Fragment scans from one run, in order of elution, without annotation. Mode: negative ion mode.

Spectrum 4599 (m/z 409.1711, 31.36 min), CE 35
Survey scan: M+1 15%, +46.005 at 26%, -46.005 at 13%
148.9830=38
161.0750=34
237.0797=35
241.0807=377
277.1711=327
346.4147=35
347.3860=34
363.2060=999
390.4740=78
391.3963=58

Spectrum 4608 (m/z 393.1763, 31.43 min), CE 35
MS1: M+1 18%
160.8591=16
178.9888=60
195.1950=19
259.0829=18
260.0977=28
261.1544=24
267.2097=13
345.3643=16
346.1682=42
347.2164=999

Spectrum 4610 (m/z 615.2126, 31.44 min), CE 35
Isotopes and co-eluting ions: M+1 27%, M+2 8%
407.3521=346
431.4282=176
439.4169=192
477.8010=102
482.3712=162
499.4620=402
539.1273=97
570.3774=161
571.5743=133
597.2264=999

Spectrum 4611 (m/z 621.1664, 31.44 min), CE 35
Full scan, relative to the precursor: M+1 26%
329.1520=13
573.1851=72
575.3596=13
577.2584=999
578.0356=12
603.3877=48

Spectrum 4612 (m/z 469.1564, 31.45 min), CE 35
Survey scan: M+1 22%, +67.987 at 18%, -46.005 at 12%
293.3330=150
337.1899=665
349.1810=152
381.7108=59
383.1152=182
409.1893=220
423.1906=429
425.1235=999
450.2936=64
451.1880=372

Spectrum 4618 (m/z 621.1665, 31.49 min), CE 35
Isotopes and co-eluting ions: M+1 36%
489.3444=11
573.2947=85
577.2979=999
603.0752=41

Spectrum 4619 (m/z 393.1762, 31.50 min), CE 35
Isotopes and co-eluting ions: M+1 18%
160.9382=15
178.8600=20
259.0969=24
260.0523=26
261.1545=12
346.3094=52
347.2247=999
357.1330=13
363.2082=14
375.1743=14

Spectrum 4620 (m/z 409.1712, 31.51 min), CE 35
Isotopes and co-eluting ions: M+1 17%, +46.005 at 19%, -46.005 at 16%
161.0567=64
175.0018=20
235.2150=52
279.1395=237
349.2242=22
351.3279=60
365.1466=999
367.2730=54
375.1024=18
393.2635=98

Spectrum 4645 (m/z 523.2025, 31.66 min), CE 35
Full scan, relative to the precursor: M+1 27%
361.3238=47
389.1205=25
435.3539=36
436.2411=39
437.0784=50
459.2190=29
477.2712=999
479.1620=33
491.2222=42
505.1671=137

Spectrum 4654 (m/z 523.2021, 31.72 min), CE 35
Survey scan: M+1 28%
280.1741=30
358.7830=35
387.2343=39
389.2904=32
403.3134=40
460.2270=25
463.3656=19
477.2183=999
479.1110=42
505.4219=94

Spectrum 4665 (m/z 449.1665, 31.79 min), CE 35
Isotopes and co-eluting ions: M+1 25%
269.0210=151
329.2137=400
351.2498=189
363.2401=250
385.2440=533
402.2438=284
403.3240=999
405.0886=756
413.2381=175
431.4000=186

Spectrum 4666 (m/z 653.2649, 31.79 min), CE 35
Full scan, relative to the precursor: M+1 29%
306.9951=316
327.8602=310
461.2723=514
517.4937=999
523.4922=363
566.3107=484
606.8790=490
609.2982=935
618.3542=414
635.1459=940

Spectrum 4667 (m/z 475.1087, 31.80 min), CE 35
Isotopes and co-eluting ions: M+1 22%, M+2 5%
301.1824=62
302.3020=57
369.1551=240
406.3277=76
413.1400=54
429.1792=70
430.1969=66
431.1627=999
456.2998=111
457.4130=47

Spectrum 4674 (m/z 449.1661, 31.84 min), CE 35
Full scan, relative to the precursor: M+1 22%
205.1291=94
268.9930=237
287.0485=87
293.2042=91
329.1904=178
351.2137=115
385.3629=288
402.1505=305
403.2239=999
405.2576=743

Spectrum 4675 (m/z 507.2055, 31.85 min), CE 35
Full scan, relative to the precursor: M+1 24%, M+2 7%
461.2656=999
489.4129=10

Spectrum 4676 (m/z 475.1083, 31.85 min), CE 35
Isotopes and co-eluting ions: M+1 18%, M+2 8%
302.1536=59
357.1442=51
369.2318=550
406.1888=158
415.1498=78
429.1423=98
431.2632=999
433.2635=101
456.3872=95
457.3323=180

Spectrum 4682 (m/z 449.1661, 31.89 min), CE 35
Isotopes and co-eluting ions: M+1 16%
241.1829=84
269.1240=100
329.2139=281
351.1202=105
361.2895=88
385.2258=139
401.2706=84
402.4500=200
403.2755=999
405.1399=854

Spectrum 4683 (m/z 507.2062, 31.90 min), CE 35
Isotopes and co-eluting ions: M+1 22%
461.2571=999

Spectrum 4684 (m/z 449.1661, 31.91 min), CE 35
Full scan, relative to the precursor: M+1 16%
175.0011=13
220.9561=19
289.2988=11
330.1510=12
335.2129=159
345.1608=135
363.0495=27
405.1182=999
406.8679=23
433.1154=120

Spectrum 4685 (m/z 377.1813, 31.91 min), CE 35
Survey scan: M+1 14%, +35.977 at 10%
113.0181=29
140.9704=74
153.0255=112
197.2265=154
205.0142=29
215.0967=999
331.2540=64
341.1924=41
359.3220=123
360.2283=34

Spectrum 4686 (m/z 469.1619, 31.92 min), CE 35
160.9867=110
174.9336=73
293.1028=294
337.2428=999
389.2792=58
407.3045=49
409.2771=154
423.3544=124
425.2538=135
451.2839=320

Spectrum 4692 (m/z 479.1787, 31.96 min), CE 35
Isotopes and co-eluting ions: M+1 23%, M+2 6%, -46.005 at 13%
175.0372=20
192.9967=311
235.1380=84
337.1639=171
355.1165=31
363.2485=87
419.2649=999
420.3534=257
433.3718=12
461.2954=52

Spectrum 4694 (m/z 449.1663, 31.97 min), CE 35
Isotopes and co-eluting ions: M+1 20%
161.0652=16
183.1129=12
221.2519=10
335.2748=109
345.2505=183
405.1184=999
407.2281=19
433.2410=73

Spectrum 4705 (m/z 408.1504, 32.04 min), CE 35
205.1615=207
227.1847=187
230.2688=257
275.9033=273
310.9084=173
342.1521=493
365.7887=195
374.1499=439
389.4669=415
390.2682=999

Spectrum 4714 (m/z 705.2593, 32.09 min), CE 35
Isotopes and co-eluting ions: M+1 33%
197.0776=66
359.1661=999
401.1876=18
432.1075=35
542.8389=22
551.9892=19
618.5018=28
621.4283=18
650.7449=20
687.3143=34

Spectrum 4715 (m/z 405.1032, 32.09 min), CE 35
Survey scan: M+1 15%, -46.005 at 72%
142.9858=26
161.0380=73
224.9911=56
241.0408=241
345.2148=999
361.1853=29
363.1779=129
386.6642=24
387.3638=112
388.4400=25

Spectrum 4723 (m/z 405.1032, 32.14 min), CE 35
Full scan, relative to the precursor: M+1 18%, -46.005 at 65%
160.8362=53
225.1065=63
241.0614=631
299.2409=106
343.2076=93
345.1480=999
359.1641=172
361.3366=68
363.2398=313
387.0644=215

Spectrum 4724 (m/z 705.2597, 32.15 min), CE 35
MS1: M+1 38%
197.0057=43
312.2186=27
359.1870=999
521.5524=22
528.3158=28
529.2867=21
590.5571=25
625.3505=23
661.2417=38
686.9694=36

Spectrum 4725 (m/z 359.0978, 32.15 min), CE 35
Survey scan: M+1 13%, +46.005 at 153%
182.0283=37
197.0027=999

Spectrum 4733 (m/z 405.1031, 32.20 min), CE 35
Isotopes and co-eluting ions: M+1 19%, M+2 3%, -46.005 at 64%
160.8727=56
220.9671=40
241.0466=321
329.2373=54
345.1478=687
359.1991=999
361.2001=78
363.1520=87
387.2397=170
388.2424=47

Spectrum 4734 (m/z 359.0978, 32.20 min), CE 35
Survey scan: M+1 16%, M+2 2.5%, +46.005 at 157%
182.0440=37
196.9984=999
239.0612=10

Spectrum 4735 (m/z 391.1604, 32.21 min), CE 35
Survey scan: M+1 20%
161.0307=24
179.0588=45
269.1757=11
345.1122=15
346.3349=152
347.1925=999

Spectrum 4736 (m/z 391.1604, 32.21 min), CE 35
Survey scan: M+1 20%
143.0035=31
160.9675=170
161.9109=112
178.9278=83
182.9492=30
212.1048=53
260.3109=28
346.2635=999
348.2983=50
374.1141=56

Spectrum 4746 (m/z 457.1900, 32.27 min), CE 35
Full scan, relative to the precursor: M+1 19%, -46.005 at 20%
411.1952=999

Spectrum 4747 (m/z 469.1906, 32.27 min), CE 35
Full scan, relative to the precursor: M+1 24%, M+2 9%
157.0014=55
161.0207=86
175.0706=106
293.3121=258
295.1939=37
337.2269=150
409.2318=235
423.3055=999
425.0899=41
451.3539=234

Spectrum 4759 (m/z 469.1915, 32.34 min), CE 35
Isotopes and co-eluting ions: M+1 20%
161.0333=35
174.9426=71
293.2625=182
296.2394=41
337.2383=87
408.6630=36
409.2937=94
423.2773=999
450.4713=41
451.3333=170

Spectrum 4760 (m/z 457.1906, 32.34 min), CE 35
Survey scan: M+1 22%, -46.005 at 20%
411.3128=999

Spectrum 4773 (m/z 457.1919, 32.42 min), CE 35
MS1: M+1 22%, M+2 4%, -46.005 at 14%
411.2392=999

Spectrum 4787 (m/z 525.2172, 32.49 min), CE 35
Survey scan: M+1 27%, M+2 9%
175.0793=122
178.9219=88
311.0186=75
335.1426=91
445.4576=70
465.4040=295
479.1428=903
481.4080=91
489.4194=190
507.3555=999

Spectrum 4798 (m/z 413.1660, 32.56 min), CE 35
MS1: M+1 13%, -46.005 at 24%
188.0525=10
279.1154=36
280.1902=46
281.1233=18
326.2854=12
367.2366=999
395.1651=13

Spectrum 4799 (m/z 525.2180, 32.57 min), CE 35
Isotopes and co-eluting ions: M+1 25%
173.0093=96
175.0545=108
335.2054=82
349.1285=68
375.1640=61
407.3434=83
465.2747=203
479.3526=999
489.2469=62
507.2769=788

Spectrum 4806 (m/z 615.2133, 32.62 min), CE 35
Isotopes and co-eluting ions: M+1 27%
274.8785=620
306.8535=500
495.4340=582
499.2742=605
522.3079=396
536.1224=373
539.3431=357
543.5480=604
569.0683=495
597.3494=999

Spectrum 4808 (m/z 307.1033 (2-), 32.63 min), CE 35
135.0383=198
158.8547=228
162.8357=120
174.9943=205
189.1433=999
241.2397=108
245.1232=115
260.9765=169
263.0583=467
289.0717=564

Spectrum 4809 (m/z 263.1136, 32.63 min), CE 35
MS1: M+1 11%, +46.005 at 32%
84.9299=36
96.9058=999
114.9942=88
127.0254=147
145.0865=196
185.1908=215
203.0130=39
221.0755=63
227.0653=228
245.1086=388

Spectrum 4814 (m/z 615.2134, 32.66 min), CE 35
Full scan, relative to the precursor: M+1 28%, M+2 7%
453.2368=112
455.0565=273
460.5646=229
499.3742=354
525.4141=308
543.0559=415
550.8193=109
568.9301=990
571.9384=276
597.4739=999

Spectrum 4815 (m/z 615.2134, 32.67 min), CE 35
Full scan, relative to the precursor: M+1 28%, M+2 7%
205.9940=628
221.1838=460
262.9684=719
384.3976=367
447.1699=410
482.3921=995
500.3460=353
554.3383=565
564.2209=391
606.2693=999

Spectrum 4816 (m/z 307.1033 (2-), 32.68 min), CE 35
95.0427=148
189.0814=999
207.2032=76
215.2158=75
219.0028=74
241.0616=226
260.8864=252
263.0062=441
273.2733=182
289.2253=352

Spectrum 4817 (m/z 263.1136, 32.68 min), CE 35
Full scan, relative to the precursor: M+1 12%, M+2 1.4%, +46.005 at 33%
96.9709=999
130.9402=102
154.9990=104
175.0079=132
179.0072=186
197.1243=128
217.1935=162
219.1821=388
230.9856=155
245.1281=781

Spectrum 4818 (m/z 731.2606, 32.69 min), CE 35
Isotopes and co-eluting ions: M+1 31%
263.1638=30
423.3187=999
541.4656=21
554.4673=24
611.6339=27
644.4230=23
645.1714=71
656.2470=16
687.0035=41
688.7486=29

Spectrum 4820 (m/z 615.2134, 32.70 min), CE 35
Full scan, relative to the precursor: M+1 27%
258.3258=74
262.2843=86
262.9607=999
412.0300=35
470.4809=35
499.2928=45
529.5070=62
547.4593=25
569.6513=65
579.4185=85

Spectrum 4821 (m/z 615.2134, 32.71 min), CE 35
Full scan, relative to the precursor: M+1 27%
221.1401=187
262.9767=999
264.1184=185
306.3062=295
306.9466=568
307.9457=123
500.1935=97
522.9533=40
580.1919=73
597.4552=122

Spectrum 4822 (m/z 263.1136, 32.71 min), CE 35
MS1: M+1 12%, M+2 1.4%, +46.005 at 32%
96.8584=999
130.9169=231
145.0987=301
171.0786=173
191.0590=272
202.8700=405
219.2144=94
234.9749=143
245.0070=387

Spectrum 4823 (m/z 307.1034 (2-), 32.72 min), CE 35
119.9225=109
128.9653=185
144.9519=170
161.1837=115
188.9478=999
219.0241=656
227.2057=108
242.2751=215
263.0062=282
288.9077=262

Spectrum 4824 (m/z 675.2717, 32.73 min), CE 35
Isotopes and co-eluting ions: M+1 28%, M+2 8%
309.1562=118
367.1323=177
401.0760=496
495.1408=209
514.3735=208
538.5249=154
575.3290=108
585.1021=495
647.1337=117
657.3680=999

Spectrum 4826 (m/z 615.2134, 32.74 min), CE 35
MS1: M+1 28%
221.1486=95
262.9669=999
305.9948=193
306.7606=828
425.5169=27
429.2787=47
499.3781=109
529.1998=38
543.3492=26
571.2945=39

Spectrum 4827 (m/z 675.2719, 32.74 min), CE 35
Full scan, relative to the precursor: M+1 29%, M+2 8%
357.3917=135
493.9435=163
589.4417=668
597.4666=273
609.4072=404
631.1659=275
633.3024=144
639.5069=483
645.7584=999

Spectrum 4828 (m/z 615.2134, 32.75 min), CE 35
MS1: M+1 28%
263.0229=496
263.9624=393
307.1588=999
308.8973=408
500.4335=493
531.2876=761
555.4047=394
573.2800=620
598.5898=437
599.4182=377

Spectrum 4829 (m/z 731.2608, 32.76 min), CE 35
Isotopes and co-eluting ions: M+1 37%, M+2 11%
383.1488=37
422.0099=43
423.3333=999
463.4038=33
639.1356=61
641.4313=33
643.2697=28
644.3089=29
686.3934=54
701.9872=30

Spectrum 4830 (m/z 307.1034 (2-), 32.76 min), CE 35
99.1266=64
159.0227=60
207.0972=150
247.2083=222
252.3345=92
265.1312=999
268.8162=189
279.3218=49
290.9394=295
293.3670=60

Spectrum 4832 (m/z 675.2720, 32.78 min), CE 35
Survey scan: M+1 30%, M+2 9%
252.9992=346
367.2089=346
513.2305=238
546.3802=303
560.2319=401
596.8742=999
657.3950=421

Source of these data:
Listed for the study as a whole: Petroselinum crispum, blank sample
Acquired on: LTQ-FT (Thermo Fisher Scientific)
Run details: tissue: shoot; treatment: cultivation shelf grown; cultivar: Paramount; organism: Petroselinum crispum
Dataset: LC-MS analysis of parsley
Accession: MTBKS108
